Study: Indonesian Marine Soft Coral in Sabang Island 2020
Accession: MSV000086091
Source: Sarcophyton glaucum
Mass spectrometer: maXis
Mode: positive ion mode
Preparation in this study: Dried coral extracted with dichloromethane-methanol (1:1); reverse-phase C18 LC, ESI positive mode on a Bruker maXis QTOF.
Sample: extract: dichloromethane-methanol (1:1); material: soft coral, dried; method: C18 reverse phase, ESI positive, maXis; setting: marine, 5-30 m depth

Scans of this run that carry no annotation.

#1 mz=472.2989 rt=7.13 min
>20%: [472.3000; 412.2766; 413.2802]
<5%: [375.2424; 315.2200; 145.0799; 414.2804; 455.3519; 419.3275; 437.3398; 331.2035; 185.1130; 376.2456; 312.2847; 131.0610; 171.0977; 139.0545; 469.4397]

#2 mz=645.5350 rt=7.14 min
>20%: [520.5068; 502.4945; 264.2551; 497.1931; 521.5122; 280.2506; 503.4980; 518.4883; 500.4799]
5-20%: [522.5168; 262.2397; 265.2589; 498.1990; 341.1964; 643.4333; 501.4809; 519.4941; 281.2551]

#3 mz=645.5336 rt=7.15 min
>20%: [502.4940; 520.5066; 264.2552; 521.5096; 280.2516; 503.4995; 518.4902; 500.4801; 497.1927; 262.2398; 265.2596]
5-20%: [522.5181; 643.4291; 341.1984; 501.4811; 519.4971; 498.1982; 281.2543]

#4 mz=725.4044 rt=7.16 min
>20%: [411.2083; 725.4088; 339.1873; 412.2128; 722.4780]
5-20%: [723.3984; 367.1816; 381.1981; 723.4909; 665.3803; 723.4388; 667.3912; 390.1932; 325.2036; 513.3395; 666.3907; 423.8046; 396.2831]

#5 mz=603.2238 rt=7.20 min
>20%: [603.2232; 527.2056; 499.2080; 498.2025; 528.2082; 500.2145]
5-20%: [529.2147; 544.2072; 543.2008; 501.2205; 526.1953; 483.2130; 520.2077; 545.2131; 497.1947; 530.1875; 482.2070; 488.2172]

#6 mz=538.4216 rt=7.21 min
>20%: [104.0802; 538.4216; 184.0544]
5-20%: [124.9756; 86.0678; 185.0580; 105.0834]
<5%: [166.0418]

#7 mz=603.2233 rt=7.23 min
>20%: [603.2232; 527.2052; 499.2079; 498.2014; 500.2134; 528.2100; 529.2168]
5-20%: [501.2227; 526.1962; 543.1994; 520.2106; 544.2070; 483.2167; 484.2206; 343.1844; 545.2169; 482.2057; 485.2017]

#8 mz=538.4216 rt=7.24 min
>20%: [104.0801; 184.0545; 538.4213]
5-20%: [124.9751; 86.0669; 105.0840; 166.0402]
<5%: [185.0578; 536.4286; 210.0987]

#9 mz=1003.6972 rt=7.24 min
>20%: [683.3952; 684.3964; 513.3364; 654.3490; 653.3444; 695.5200; 921.5414]
5-20%: [696.5237; 685.3966; 514.3398; 1000.5806; 909.5364; 922.5580; 371.1712; 367.1784; 373.1844; 184.0544; 683.5253]

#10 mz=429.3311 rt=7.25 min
>20%: [109.0387; 97.0374; 271.1927; 429.3305; 383.3232; 253.1809]
5-20%: [123.0561; 365.3138; 177.1078; 272.1959; 159.0958; 161.1121; 175.1290; 147.0955; 411.3199; 287.2616; 110.0425; 109.0752]

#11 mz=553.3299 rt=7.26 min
>20%: [211.1316; 553.3291; 171.0970; 319.1958; 196.1066; 157.0797; 121.0762; 133.0773; 197.1138; 169.0812; 195.0991; 183.0970; 225.1481; 263.1280; 237.1496; 209.1131; 235.1327; 145.0788]

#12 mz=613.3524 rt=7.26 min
>20%: [553.3289; 211.1306; 319.1947; 554.3321; 225.1481; 121.0770; 171.0968; 149.0743; 157.0802; 263.1297; 235.1333; 237.1483; 195.0999; 145.0791; 159.0963; 277.1849; 209.1139]
5-20%: [173.1118]

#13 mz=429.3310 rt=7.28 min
>20%: [109.0387; 97.0372; 271.1932; 429.3312]
5-20%: [253.1798; 383.3213; 123.0555; 177.1098; 110.0426; 159.0966; 411.3214; 427.2953; 365.3112; 147.0961; 161.1128; 95.0582; 135.0948; 149.1115]

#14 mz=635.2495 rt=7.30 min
>20%: [635.2519; 544.2075; 506.1089]
5-20%: [548.2042; 545.2129; 516.2158; 549.2036; 633.3847; 186.9437; 575.2284; 498.2067; 105.0422; 504.1142; 579.3344; 133.0809; 513.3369; 517.2156; 546.2191]

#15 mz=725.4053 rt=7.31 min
>20%: [367.1800; 381.1960; 725.4037; 368.1836]
5-20%: [382.2000; 321.1719]
<5%: [665.3821; 369.1851; 383.2038; 322.1730]

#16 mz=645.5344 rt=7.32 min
>20%: [502.4949; 520.5059; 264.2556; 503.4982; 521.5099; 280.2506; 518.4893; 500.4798; 522.5212]
5-20%: [341.2003; 265.2568; 262.2387; 501.4821; 519.4934; 327.2166; 281.2527; 325.2042; 504.5054]

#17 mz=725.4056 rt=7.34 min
>20%: [367.1808; 381.1959; 725.4055; 368.1831]
5-20%: [382.1971; 321.1741; 665.3741]
<5%: [311.2468; 666.3981; 327.2170; 369.1935; 184.0549; 723.4749; 722.4927; 722.5571; 339.1935; 399.2039; 322.1747]

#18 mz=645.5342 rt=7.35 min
>20%: [520.5067; 502.4952; 264.2558; 280.2515; 500.4793; 503.4974; 521.5076; 522.5213; 518.4904]
5-20%: [265.2597; 262.2407; 341.2009; 523.5243; 519.4921; 501.4831; 504.5037; 643.4286; 325.2013]

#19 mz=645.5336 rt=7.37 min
>20%: [502.4948; 520.5056; 264.2566; 521.5093; 503.4963; 518.4901; 280.2515; 522.5226; 500.4813; 262.2395]
5-20%: [501.4813; 341.1999; 265.2588; 519.4976; 523.5239; 504.4986; 325.2042; 97.0742]

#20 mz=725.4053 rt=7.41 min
>20%: [725.4050; 367.1808]
5-20%: [665.3840; 666.3853]
<5%: [381.1953; 368.1858; 397.1930; 667.3867; 321.1743; 382.2005; 499.3618; 356.3124; 353.1988; 398.1939; 356.8126]

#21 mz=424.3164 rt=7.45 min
>20%: [424.3159]
5-20%: [360.3149; 136.0502; 150.0673]
<5%: [361.3199; 409.2930; 206.1355; 220.1526; 178.1009; 346.3007; 248.1853; 422.2997; 290.2329; 122.0338; 109.0234; 164.0865; 367.1824; 362.3219]

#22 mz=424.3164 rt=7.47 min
>20%: [424.3156]
5-20%: [360.3154; 136.0501]
<5%: [150.0671; 361.3202; 220.1509; 178.1014; 422.3008; 409.2928; 206.1348; 346.2999; 248.1830; 276.2152; 109.0235; 137.0551; 290.2310; 358.2991; 95.0068]

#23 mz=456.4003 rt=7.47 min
>20%: [456.4003; 84.9994]
5-20%: [397.3246; 144.0796; 398.3300]
<5%: [86.0023; 295.2882; 313.2974]

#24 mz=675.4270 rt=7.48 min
>20%: [179.0874; 625.3890; 643.3991; 626.3928; 644.4036]
5-20%: [385.2293; 151.0899; 203.1258; 407.2169; 299.1906; 607.3777; 218.1505; 389.2032; 343.2181; 293.1788; 675.4247; 180.0911; 281.1780]

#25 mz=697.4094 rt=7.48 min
>20%: [697.4085; 367.1803; 353.2001]
5-20%: [368.1837; 354.2034]
<5%: [369.1890; 355.2059]

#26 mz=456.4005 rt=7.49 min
>20%: [456.4000; 84.9993]
5-20%: [397.3240; 144.0800; 398.3293]
<5%: [86.0030; 295.2885; 145.0826]

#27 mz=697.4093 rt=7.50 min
>20%: [697.4089; 367.1801; 353.2000; 368.1831]
5-20%: [354.2040]
<5%: [369.1887; 355.2079; 339.1850]

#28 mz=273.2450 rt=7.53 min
>20%: [107.0593; 119.0599; 149.1097; 133.0778; 161.1121; 95.0579; 105.0427; 135.0935; 163.1272; 147.0941; 121.0767; 109.0748; 93.0427; 123.0933; 175.1286; 91.0267; 189.1450; 81.0409]

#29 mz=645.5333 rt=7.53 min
>20%: [520.5059; 264.2555; 502.4946; 522.5215; 280.2511; 518.4926; 521.5105; 503.4962; 500.4812; 262.2400]
5-20%: [523.5266; 265.2577; 519.4938; 341.1999; 501.4806; 325.2052; 643.4326; 504.5046]

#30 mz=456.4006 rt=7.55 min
>20%: [456.3984; 84.9994]
5-20%: [397.3256; 144.0787; 295.2898]
<5%: [135.0950; 86.0027; 398.3242; 184.0534; 117.0471; 123.0543; 137.0358; 95.0590; 97.0725; 313.2964; 187.1317; 289.1351; 85.0717]

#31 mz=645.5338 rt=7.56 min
>20%: [520.5054; 502.4964; 264.2554; 522.5212; 280.2509; 503.4991; 518.4912; 500.4801; 521.5110; 262.2399; 523.5266]
5-20%: [501.4806; 265.2599; 519.4946; 341.1992; 327.2171; 325.2021; 643.4349]

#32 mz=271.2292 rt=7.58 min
>20%: [119.0603; 271.2281; 159.0958; 161.1116; 107.0594; 215.1637; 201.1464; 145.0787; 133.0778; 109.0750; 121.0769; 175.1279; 105.0434; 147.0949; 95.0572; 149.1100; 173.1125; 93.0416]

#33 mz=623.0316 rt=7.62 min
>20%: [623.0316; 540.0035; 477.9850; 558.0150]
5-20%: [475.9902; 455.9819; 393.9627; 413.9702; 415.9642; 541.0063; 331.9434; 621.3930; 289.9318; 351.9503]
<5%: [457.9790; 291.9279; 353.9458; 478.9802]

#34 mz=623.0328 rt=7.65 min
>20%: [623.0321; 540.0037; 477.9852; 558.0170]
5-20%: [475.9911; 393.9641; 455.9824; 331.9453; 415.9651; 413.9704; 541.0070; 351.9525; 621.3933]
<5%: [457.9778; 289.9317; 353.9497]

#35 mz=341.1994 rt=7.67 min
>20%: [341.1997; 331.2056; 313.1924]
5-20%: [339.1846; 295.1850; 173.1140; 107.0614]
<5%: [93.0418; 332.2065; 145.0812; 197.0658; 314.1944; 123.0938; 130.9752; 207.9998; 169.0827; 161.1136]

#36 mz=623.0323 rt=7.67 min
>20%: [623.0318; 540.0035; 477.9860; 558.0151]
5-20%: [475.9910; 393.9629; 455.9834; 413.9701; 331.9435; 541.0052; 415.9665; 621.3923; 457.9795; 351.9517]
<5%: [289.9307]

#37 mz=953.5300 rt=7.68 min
>20%: [953.5286]
5-20%: [651.3004]
<5%: [705.3503; 652.3037; 791.4756; 706.3487; 792.4795; 489.2421; 184.0548; 951.5727; 653.3082; 485.3578; 347.0888; 511.3572; 305.2009; 390.0256]

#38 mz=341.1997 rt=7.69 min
>20%: [341.1997; 331.2052]
5-20%: [295.1827; 313.1975; 339.1790; 105.0425; 163.0905; 121.0740]
<5%: [339.2837; 285.2072; 171.0958; 119.0627; 123.0930; 179.1236; 332.2027; 109.0775]

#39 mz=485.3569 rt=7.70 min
>20%: [485.3551]
5-20%: [341.1693; 105.0423; 314.1619; 287.1220; 174.0707; 482.3242; 302.2010; 162.0684]
<5%: [483.3828; 359.1837; 483.3309; 377.3043; 305.2026; 119.0620; 204.0863; 135.0928; 91.0118]

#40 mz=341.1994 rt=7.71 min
>20%: [341.1981]
5-20%: [331.2096; 313.1941; 339.1835; 121.0765; 295.1794; 149.1097; 332.2099]
<5%: [107.0576; 123.0573; 314.1971; 93.0412; 133.0784; 159.0602; 253.1296; 149.0732; 311.7581]

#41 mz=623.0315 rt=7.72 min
>20%: [623.0320; 540.0041; 477.9846; 558.0140]
5-20%: [475.9882; 393.9643; 455.9836; 413.9714; 541.0076; 331.9432; 415.9672]
<5%: [291.9268; 457.9789; 395.9597; 269.9233; 289.9290]

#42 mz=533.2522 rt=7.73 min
>20%: [515.2418; 533.2527; 516.2449]
5-20%: [500.2164; 505.2570; 517.2473]
<5%: [518.2272; 501.2219; 519.2275; 506.2637; 487.2498; 486.2046; 339.1853; 488.2487; 471.2478; 459.2502; 490.2351; 475.2075]

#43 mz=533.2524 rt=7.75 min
>20%: [533.2519; 515.2417; 516.2427; 339.1840]
5-20%: [531.3742; 500.2206; 505.2588; 517.2488; 340.1895; 473.2927; 471.2604; 501.2192]
<5%: [262.9094; 486.1992; 530.4917; 487.2418; 204.1614; 104.0801]

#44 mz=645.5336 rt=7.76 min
>20%: [522.5214; 520.5041; 502.4948; 264.2562; 280.2522; 500.4787; 503.4973; 521.5110; 518.4911; 523.5261; 262.2390]
5-20%: [643.4296; 265.2612; 519.4973; 501.4810; 341.2019; 256.2491; 504.5025]

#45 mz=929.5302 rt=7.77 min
>20%: [929.5287]
5-20%: [653.3147]
<5%: [679.3319; 566.5523; 654.3221; 767.4735; 680.3330; 184.0550; 655.3201; 517.2729; 347.0878; 333.2299; 681.3301; 768.4702; 491.2605; 368.0472; 873.5429]

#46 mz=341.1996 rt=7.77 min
>20%: [341.1992]
5-20%: [339.1849; 175.1302; 149.0736]
<5%: [171.0920; 159.0956; 107.0600; 199.9807; 105.0457; 119.0594; 177.1497; 285.2128; 109.0779; 113.0741; 121.0751; 128.0795; 181.9694; 295.1812]

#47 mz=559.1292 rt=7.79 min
>20%: [559.1288]
<5%: [301.0481; 225.0414; 339.1839; 159.0979; 223.0485; 557.3563; 355.1796; 358.0568; 150.0695; 556.3516; 357.0535; 221.1016; 285.0038; 224.0513; 107.0614; 257.1055; 556.4729]

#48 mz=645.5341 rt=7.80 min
>20%: [522.5208; 520.5059; 502.4966; 264.2551; 518.4896; 280.2516; 521.5080; 500.4793; 503.4966; 523.5244; 262.2394]
5-20%: [265.2602; 519.4951; 501.4815; 341.2010; 256.2506; 504.5022; 263.2437]

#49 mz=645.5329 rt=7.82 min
>20%: [522.5227; 502.4966; 520.5065; 264.2552; 518.4907; 500.4809; 503.4976; 280.2504; 523.5255; 521.5095; 262.2402]
5-20%: [519.4949; 265.2588; 341.1990; 501.4822; 281.2552; 256.2496; 97.0736]

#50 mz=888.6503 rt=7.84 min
>20%: [888.6498; 104.0805; 520.5068; 482.3563; 510.3882; 184.0545]
5-20%: [483.3599; 701.6080; 511.3944; 502.4954; 368.0432; 521.5123; 886.6141; 870.6274; 871.6409; 702.6191]
<5%: [544.3168; 587.5486]

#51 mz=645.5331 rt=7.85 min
>20%: [522.5222; 520.5051; 502.4945; 264.2559; 518.4924; 280.2507; 500.4788; 523.5251; 521.5102; 503.4975; 262.2405]
5-20%: [501.4848; 341.2007; 265.2578; 315.1469; 504.5052; 519.4871; 256.2518]

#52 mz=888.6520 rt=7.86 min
>20%: [888.6486; 104.0806; 184.0546; 510.3888; 482.3581; 520.5038]
5-20%: [701.6153; 483.3600; 511.3942; 502.4981; 313.2667; 702.6102; 886.6241; 870.6393; 264.2549; 521.5079; 368.0450; 518.4960]

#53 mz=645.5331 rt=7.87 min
>20%: [522.5212; 520.5057; 502.4951; 264.2560; 280.2520; 523.5256; 500.4772; 518.4902; 503.4991; 262.2402]
5-20%: [521.5096; 265.2603; 519.4934; 341.1999; 501.4843; 504.5040; 109.0747; 325.2028]

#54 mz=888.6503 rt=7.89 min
>20%: [888.6500; 104.0803; 184.0543; 520.5085; 510.3872; 482.3577]
5-20%: [502.4942; 870.6396; 701.6063; 483.3580; 702.6135; 521.5071; 368.0405; 500.4766; 511.3922; 518.4893; 886.6421]
<5%: [871.6462]

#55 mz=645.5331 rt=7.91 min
>20%: [522.5225; 502.4944; 520.5057; 264.2554; 500.4801; 518.4906; 523.5233; 280.2515; 521.5092; 503.4991; 262.2390]
5-20%: [519.4935; 501.4810; 265.2572; 643.4443; 281.2552; 504.5077; 327.2191]

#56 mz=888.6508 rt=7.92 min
>20%: [888.6523; 104.0803; 482.3553; 184.0551; 520.5058; 510.3881]
5-20%: [701.6133; 368.0396; 518.4904; 870.6404; 702.6155; 483.3605; 511.3915; 502.4940; 521.5078; 886.6111; 544.3103; 572.3463]

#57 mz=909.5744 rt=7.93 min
>20%: [909.5754]
5-20%: [459.3055; 851.5585; 501.2402; 906.5282; 849.5500]
<5%: [460.3059; 907.5370; 905.5276; 473.2537; 390.0226; 850.5533; 445.2617; 441.2214; 104.0803; 207.9813; 852.5727; 853.5697]

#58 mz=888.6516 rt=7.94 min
>20%: [888.6509; 104.0804; 184.0542; 482.3548; 520.5054; 510.3905]
5-20%: [701.6053; 521.5122; 368.0435; 886.6248; 502.4983; 518.4889; 870.6454; 511.3952; 483.3644]
<5%: [702.6173; 264.2567; 503.5004]

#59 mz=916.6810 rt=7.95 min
>20%: [916.6850; 510.3882; 104.0796; 184.0540]
5-20%: [548.5389; 898.6683; 511.3965; 572.3459; 914.6403; 530.5277; 368.0435; 185.0568; 341.1997; 492.3846; 512.3965; 625.2333; 639.2839]
<5%: [899.6718]

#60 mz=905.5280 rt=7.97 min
>20%: [905.5287]
5-20%: [561.4485; 313.2653; 184.0547]
<5%: [562.4493; 653.3152; 587.5511; 851.5580; 323.2121; 104.0804; 655.3405; 538.5232; 654.3203; 656.3433; 425.3606; 588.5450; 324.2140; 390.0212]

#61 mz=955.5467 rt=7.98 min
>20%: [955.5452]
5-20%: [679.3320]
<5%: [680.3330; 653.3164; 793.4901; 705.3506; 517.2747; 654.3151; 184.0530; 541.3659; 681.3336; 639.4107; 390.0236; 794.5012]

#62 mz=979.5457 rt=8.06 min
>20%: [979.5457]
5-20%: [677.3167; 705.3462]
<5%: [706.3511; 403.2532; 678.3207; 184.0592; 515.2450; 541.3687; 976.6478; 817.4720; 659.4364; 347.0851; 819.4893; 353.1711; 521.5081; 839.4867; 341.2021]

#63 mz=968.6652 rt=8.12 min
>20%: [968.6641; 544.3620; 545.3665]
5-20%: [562.3716; 563.3740; 314.0891]
<5%: [546.3851; 104.0798; 132.0783; 653.4147; 564.3773; 315.0966; 367.1801; 323.1872; 966.6937]

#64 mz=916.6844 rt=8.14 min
>20%: [916.6837; 510.3888; 104.0800; 184.0548]
5-20%: [548.5404; 572.3504; 511.3955; 898.6761; 899.6815; 549.5412]
<5%: [492.3754; 333.2356; 368.0402; 914.7309; 546.5291; 640.2892; 447.2715; 308.2905]

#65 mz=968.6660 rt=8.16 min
>20%: [968.6667; 544.3605; 562.3713; 545.3636]
5-20%: [314.0881; 104.0813; 563.3708]
<5%: [132.0771; 653.4218; 546.3754; 309.2302; 178.0880; 564.3697; 184.0576; 759.5114; 966.7169; 965.6821; 200.9365]

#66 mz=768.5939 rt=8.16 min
>20%: [184.0543]
5-20%: [581.4771; 765.4581; 768.5931; 766.4623; 185.0576; 681.4478]
<5%: [582.4794; 323.2133; 124.9755]

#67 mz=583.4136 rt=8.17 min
>20%: [157.0801; 145.0788; 143.0632; 183.0973; 119.0614; 171.0971; 209.1148; 173.1124; 197.1144; 105.0430; 185.1129; 121.0764; 159.0948; 133.0774; 195.0990; 283.1913; 131.0618; 169.0800]

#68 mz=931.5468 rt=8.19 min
>20%: [931.5438]
5-20%: [566.5497; 509.3564; 655.3375; 679.3270]
<5%: [567.5541; 765.4670; 184.0554; 928.7133; 680.3317; 928.6575; 510.3676; 368.0411; 769.4888; 873.5341; 656.3356; 433.3226; 766.4673]

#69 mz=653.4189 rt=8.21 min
>20%: [367.1797; 653.4202; 368.1837]
5-20%: [341.1992; 85.0005; 532.4681]
<5%: [339.1801; 650.3715; 339.2443; 591.4213; 651.4364; 369.1876; 325.2022; 651.4079; 650.4365; 355.1812; 165.0695]

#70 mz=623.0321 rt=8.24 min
>20%: [623.0315; 540.0045; 477.9850; 558.0151]
5-20%: [393.9633; 455.9821; 475.9894; 415.9668; 413.9713; 541.0065; 331.9453; 351.9510; 457.9799]
<5%: [289.9312; 291.9272; 353.9493; 395.9580]

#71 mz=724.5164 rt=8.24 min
>20%: [539.4999; 184.0535; 540.5043]
5-20%: [361.2660; 367.1795; 300.2020; 313.2639; 541.5063; 113.1058; 585.4113; 104.0798; 154.9920; 721.4691; 562.4507; 127.1226]
<5%: [364.2556; 561.4479; 71.0574]

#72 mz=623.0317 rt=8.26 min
>20%: [623.0317; 540.0043; 477.9851; 558.0154]
5-20%: [455.9821; 475.9890; 393.9640; 415.9661; 413.9707; 331.9440; 541.0052; 351.9517]
<5%: [457.9822; 289.9290; 329.9478; 395.9577]

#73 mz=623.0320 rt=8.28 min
>20%: [623.0320; 540.0041; 477.9850; 558.0145]
5-20%: [393.9637; 455.9830; 475.9908; 413.9710; 415.9651; 331.9449; 541.0049; 289.9325; 457.9789; 351.9526]
<5%: [373.9584; 329.9471; 269.9237; 333.9419]

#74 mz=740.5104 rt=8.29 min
>20%: [555.4971; 184.0546; 556.4995]
5-20%: [557.5016; 738.5499; 425.2974]
<5%: [85.0722; 104.0817; 720.5402; 316.1993; 154.9900; 313.2626; 113.1061; 381.3306; 253.2759; 99.0895; 309.3021; 437.3974]
